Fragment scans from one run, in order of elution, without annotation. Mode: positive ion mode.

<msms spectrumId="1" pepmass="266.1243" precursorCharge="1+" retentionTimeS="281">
<peak_mz>201.0605 223.0814 225.0970 241.0921 243.1076 253.1034</peak_mz>
<intensity>90 103 241 210 1000 59</intensity>
</msms>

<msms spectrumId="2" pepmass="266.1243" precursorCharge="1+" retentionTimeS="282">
<peak_mz>201.0604 223.0815 225.0969 241.0919 243.1074 253.1032</peak_mz>
<intensity>95 102 267 204 1000 54</intensity>
</msms>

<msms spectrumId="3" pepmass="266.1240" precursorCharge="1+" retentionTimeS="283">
<peak_mz>201.0605 223.0811 225.0968 241.0919 243.1074 253.1031</peak_mz>
<intensity>100 105 247 222 1000 56</intensity>
</msms>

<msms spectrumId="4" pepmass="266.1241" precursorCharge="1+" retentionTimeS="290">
<peak_mz>201.0602 223.0809 225.0965 241.0916 243.1071 253.1027</peak_mz>
<intensity>93 100 253 209 1000 54</intensity>
</msms>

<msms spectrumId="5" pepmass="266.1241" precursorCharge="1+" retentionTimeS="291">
<peak_mz>201.0610 223.0819 225.0974 241.0926 243.1081 253.1039</peak_mz>
<intensity>97 102 245 202 1000 54</intensity>
</msms>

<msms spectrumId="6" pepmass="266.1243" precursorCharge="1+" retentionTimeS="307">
<peak_mz>201.0605 223.0814 225.0969 241.0921 243.1075 253.1032</peak_mz>
<intensity>98 101 239 212 1000 63</intensity>
</msms>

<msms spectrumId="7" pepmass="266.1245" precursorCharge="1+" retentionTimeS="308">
<peak_mz>201.0612 223.0821 225.0977 241.0928 243.1083 253.1040</peak_mz>
<intensity>101 103 241 209 1000 58</intensity>
</msms>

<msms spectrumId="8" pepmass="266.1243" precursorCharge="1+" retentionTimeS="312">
<peak_mz>201.0604 223.0810 225.0966 241.0918 243.1073 253.1030</peak_mz>
<intensity>93 111 233 201 1000 65</intensity>
</msms>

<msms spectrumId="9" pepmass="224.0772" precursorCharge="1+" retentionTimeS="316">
<peak_mz>116.9663 121.0650 138.9875 139.9824 156.9976 159.0133 165.0548 167.9944 181.0340 182.0294 183.0495 199.0447 201.0602 211.0555</peak_mz>
<intensity>382 71 50 427 142 601 265 42 236 1000 254 477 530 107</intensity>
</msms>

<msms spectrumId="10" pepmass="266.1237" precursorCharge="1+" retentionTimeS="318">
<peak_mz>201.0609 223.0815 225.0972 241.0923 243.1078 253.1035</peak_mz>
<intensity>88 95 242 212 1000 66</intensity>
</msms>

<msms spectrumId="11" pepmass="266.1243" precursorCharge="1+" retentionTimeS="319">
<peak_mz>201.0610 223.0818 225.0974 241.0926 243.1080 253.1037</peak_mz>
<intensity>96 108 245 213 1000 67</intensity>
</msms>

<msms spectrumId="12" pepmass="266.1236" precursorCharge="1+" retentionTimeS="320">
<peak_mz>201.0608 223.0816 225.0971 241.0922 243.1077 253.1035</peak_mz>
<intensity>95 109 240 215 1000 72</intensity>
</msms>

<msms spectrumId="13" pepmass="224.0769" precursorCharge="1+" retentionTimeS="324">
<peak_mz>116.9663 139.9825 156.9979 159.0136 165.0550 181.0346 182.0296 183.0500 199.0449 201.0605 211.0560</peak_mz>
<intensity>406 452 157 578 65 261 1000 262 538 481 99</intensity>
</msms>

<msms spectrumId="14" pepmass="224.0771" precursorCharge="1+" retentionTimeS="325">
<peak_mz>116.9667 139.9830 156.9985 159.0141 165.0555 181.0347 182.0302 183.0507 199.0457 200.0411 201.0612 211.0575</peak_mz>
<intensity>400 423 168 506 44 271 1000 210 517 47 520 70</intensity>
</msms>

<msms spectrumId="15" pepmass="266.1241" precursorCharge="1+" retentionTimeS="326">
<peak_mz>201.0607 223.0815 225.0970 241.0921 243.1076 253.1033</peak_mz>
<intensity>92 101 243 213 1000 66</intensity>
</msms>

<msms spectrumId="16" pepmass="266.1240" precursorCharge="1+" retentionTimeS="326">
<peak_mz>201.0606 223.0814 225.0970 241.0922 243.1076 253.1032</peak_mz>
<intensity>102 103 244 213 1000 70</intensity>
</msms>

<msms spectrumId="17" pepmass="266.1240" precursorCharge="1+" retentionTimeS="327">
<peak_mz>201.0603 223.0810 225.0967 241.0918 243.1073 253.1028</peak_mz>
<intensity>87 97 229 213 1000 64</intensity>
</msms>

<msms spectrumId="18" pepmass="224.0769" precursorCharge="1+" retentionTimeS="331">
<peak_mz>116.9663 139.9825 156.9980 159.0134 181.0341 182.0295 183.0498 199.0447 200.0408 201.0605 211.0567</peak_mz>
<intensity>401 436 143 646 239 1000 234 478 45 439 74</intensity>
</msms>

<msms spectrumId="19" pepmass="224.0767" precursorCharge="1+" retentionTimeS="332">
<peak_mz>116.9664 139.9827 156.9980 159.0136 181.0344 182.0297 183.0502 199.0450 201.0607 211.0562</peak_mz>
<intensity>347 395 145 601 225 1000 212 443 438 87</intensity>
</msms>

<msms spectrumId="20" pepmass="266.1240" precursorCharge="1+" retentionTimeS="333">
<peak_mz>201.0609 223.0817 225.0972 241.0924 243.1079 253.1036</peak_mz>
<intensity>96 94 229 205 1000 65</intensity>
</msms>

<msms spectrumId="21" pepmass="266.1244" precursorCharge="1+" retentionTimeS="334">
<peak_mz>201.0607 223.0815 225.0971 241.0922 243.1077 253.1035</peak_mz>
<intensity>85 98 237 207 1000 68</intensity>
</msms>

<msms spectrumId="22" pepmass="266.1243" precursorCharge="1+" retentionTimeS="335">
<peak_mz>201.0608 223.0816 225.0972 241.0923 243.1078 253.1034</peak_mz>
<intensity>95 102 248 217 1000 63</intensity>
</msms>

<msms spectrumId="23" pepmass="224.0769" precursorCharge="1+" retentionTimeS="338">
<peak_mz>116.9664 138.9875 139.9827 156.9981 159.0136 181.0344 182.0298 183.0502 197.0296 199.0450 200.0408 201.0607 211.0565</peak_mz>
<intensity>377 53 375 147 573 210 1000 250 52 427 45 446 72</intensity>
</msms>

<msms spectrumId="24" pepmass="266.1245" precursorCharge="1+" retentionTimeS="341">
<peak_mz>201.0608 223.0815 225.0972 241.0923 243.1078 253.1035</peak_mz>
<intensity>92 104 236 213 1000 70</intensity>
</msms>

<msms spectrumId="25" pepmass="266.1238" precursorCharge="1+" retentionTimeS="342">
<peak_mz>201.0608 223.0815 225.0971 241.0922 243.1077 253.1033</peak_mz>
<intensity>93 96 239 210 1000 61</intensity>
</msms>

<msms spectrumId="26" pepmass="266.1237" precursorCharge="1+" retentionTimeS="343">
<peak_mz>201.0608 223.0813 225.0970 241.0922 243.1077 253.1034</peak_mz>
<intensity>91 107 235 211 1000 65</intensity>
</msms>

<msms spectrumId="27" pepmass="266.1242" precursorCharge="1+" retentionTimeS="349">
<peak_mz>201.0610 223.0818 225.0975 241.0927 243.1081 253.1039</peak_mz>
<intensity>91 106 221 212 1000 65</intensity>
</msms>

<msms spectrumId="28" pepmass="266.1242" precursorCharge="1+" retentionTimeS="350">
<peak_mz>201.0609 223.0818 225.0974 241.0926 243.1080 253.1039</peak_mz>
<intensity>84 97 229 215 1000 59</intensity>
</msms>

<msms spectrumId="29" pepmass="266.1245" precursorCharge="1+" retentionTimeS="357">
<peak_mz>201.0606 223.0813 225.0969 241.0920 243.1075 253.1033</peak_mz>
<intensity>89 96 230 208 1000 66</intensity>
</msms>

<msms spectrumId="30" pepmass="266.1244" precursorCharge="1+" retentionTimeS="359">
<peak_mz>201.0604 223.0811 225.0967 241.0918 243.1073 253.1029</peak_mz>
<intensity>92 100 251 239 1000 70</intensity>
</msms>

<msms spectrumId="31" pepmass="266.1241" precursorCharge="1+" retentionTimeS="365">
<peak_mz>201.0607 223.0814 225.0971 241.0922 243.1077 253.1035</peak_mz>
<intensity>97 106 241 212 1000 69</intensity>
</msms>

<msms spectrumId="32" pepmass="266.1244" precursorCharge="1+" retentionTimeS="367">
<peak_mz>201.0609 223.0817 225.0973 241.0925 243.1080 253.1037</peak_mz>
<intensity>92 101 243 217 1000 56</intensity>
</msms>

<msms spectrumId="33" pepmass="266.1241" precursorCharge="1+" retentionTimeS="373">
<peak_mz>201.0610 223.0817 225.0973 241.0925 243.1080 253.1037</peak_mz>
<intensity>92 115 241 212 1000 66</intensity>
</msms>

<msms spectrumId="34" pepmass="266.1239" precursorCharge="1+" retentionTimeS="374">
<peak_mz>201.0607 223.0816 225.0972 241.0923 243.1078 253.1035</peak_mz>
<intensity>91 106 262 213 1000 67</intensity>
</msms>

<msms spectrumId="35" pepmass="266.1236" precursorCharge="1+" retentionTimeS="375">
<peak_mz>201.0610 223.0819 225.0974 241.0927 243.1081 253.1039</peak_mz>
<intensity>83 99 238 201 1000 63</intensity>
</msms>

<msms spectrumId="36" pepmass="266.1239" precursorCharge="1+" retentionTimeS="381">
<peak_mz>201.0607 223.0816 225.0971 241.0923 243.1078 253.1035</peak_mz>
<intensity>89 104 239 216 1000 67</intensity>
</msms>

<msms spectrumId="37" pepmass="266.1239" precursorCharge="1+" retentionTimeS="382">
<peak_mz>201.0603 223.0810 225.0966 241.0917 243.1072 253.1029</peak_mz>
<intensity>84 104 239 205 1000 74</intensity>
</msms>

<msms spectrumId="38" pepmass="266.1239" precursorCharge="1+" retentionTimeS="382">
<peak_mz>201.0607 223.0815 225.0970 241.0922 243.1077 253.1035</peak_mz>
<intensity>94 100 232 212 1000 67</intensity>
</msms>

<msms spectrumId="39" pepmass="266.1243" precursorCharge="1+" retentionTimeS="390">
<peak_mz>201.0601 223.0806 225.0964 241.0916 243.1070 253.1025</peak_mz>
<intensity>95 102 234 209 1000 70</intensity>
</msms>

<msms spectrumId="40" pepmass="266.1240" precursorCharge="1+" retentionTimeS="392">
<peak_mz>201.0604 223.0812 225.0970 241.0921 243.1075 253.1031</peak_mz>
<intensity>91 100 247 219 1000 68</intensity>
</msms>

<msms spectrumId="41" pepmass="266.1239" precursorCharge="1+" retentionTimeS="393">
<peak_mz>201.0609 223.0820 225.0974 241.0925 243.1080 253.1037</peak_mz>
<intensity>94 98 231 223 1000 68</intensity>
</msms>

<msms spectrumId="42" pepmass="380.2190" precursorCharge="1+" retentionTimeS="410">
<peak_mz>146.0975 174.0926 188.1084 233.1148</peak_mz>
<intensity>96 1000 140 202</intensity>
</msms>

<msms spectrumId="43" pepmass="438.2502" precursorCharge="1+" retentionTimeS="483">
<peak_mz>160.1132 161.1165 188.1082 189.1116 190.1145 204.1032 261.1100 276.1282 277.1303 404.2181 405.2243 406.2262</peak_mz>
<intensity>80 63 477 466 320 105 90 52 79 59 72 1000</intensity>
</msms>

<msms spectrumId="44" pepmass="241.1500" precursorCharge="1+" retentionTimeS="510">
<peak_mz>111.0917 112.0757 122.0964 139.1231 140.1071 164.1072 181.1338 182.1177 199.1443 223.1442</peak_mz>
<intensity>49 57 311 44 222 74 240 128 1000 60</intensity>
</msms>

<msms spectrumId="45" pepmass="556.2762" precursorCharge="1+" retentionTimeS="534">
<peak_mz>188.1071 189.1104 396.2396 404.2181 405.2213 406.2237</peak_mz>
<intensity>62 52 73 319 377 1000</intensity>
</msms>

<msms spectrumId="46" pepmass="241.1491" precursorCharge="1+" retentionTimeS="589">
<peak_mz>112.0755 122.0963 123.0803 130.0861 139.1229 140.1070 142.0861 164.1070 181.1336 182.1175 199.1440 209.1281 223.1442</peak_mz>
<intensity>184 311 45 49 45 326 51 73 467 171 1000 53 131</intensity>
</msms>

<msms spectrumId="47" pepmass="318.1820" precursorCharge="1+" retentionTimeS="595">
<peak_mz>160.1123 174.0913 188.1070 204.0331 205.1333 209.1285 222.0442 224.0393 303.1578</peak_mz>
<intensity>91 196 1000 105 100 79 49 382 214</intensity>
</msms>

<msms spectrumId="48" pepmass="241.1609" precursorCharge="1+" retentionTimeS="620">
<peak_mz>112.0753 122.0961 123.0801 130.0858 139.1227 140.1067 142.0859 164.1066 181.1332 182.1171 199.1437 223.1436</peak_mz>
<intensity>240 348 51 68 48 326 52 108 481 199 1000 202</intensity>
</msms>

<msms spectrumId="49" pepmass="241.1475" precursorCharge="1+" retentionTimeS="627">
<peak_mz>112.0757 122.0965 123.0805 130.0863 139.1232 140.1072 142.0865 164.1072 181.1338 182.1178 199.1443 223.1443</peak_mz>
<intensity>219 323 50 63 42 337 43 127 457 223 1000 355</intensity>
</msms>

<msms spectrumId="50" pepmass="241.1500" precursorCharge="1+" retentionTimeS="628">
<peak_mz>112.0757 122.0964 123.0805 130.0863 139.1231 140.1072 142.0862 154.1227 164.1072 181.1338 182.1177 199.1443 223.1443</peak_mz>
<intensity>218 334 47 59 41 313 41 41 140 458 209 1000 255</intensity>
</msms>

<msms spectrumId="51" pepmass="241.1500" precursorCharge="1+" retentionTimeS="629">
<peak_mz>112.0756 122.0964 123.0803 130.0865 140.1071 142.0864 164.1070 181.1337 182.1176 199.1442 223.1442</peak_mz>
<intensity>185 314 43 46 319 45 119 430 182 1000 183</intensity>
</msms>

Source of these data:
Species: Actinomycetes
Study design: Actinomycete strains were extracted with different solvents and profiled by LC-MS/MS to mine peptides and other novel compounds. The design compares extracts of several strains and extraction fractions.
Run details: extract: dichloromethane/methanol
Title: T ISH SEVEN STRAIN MODELLING
Repository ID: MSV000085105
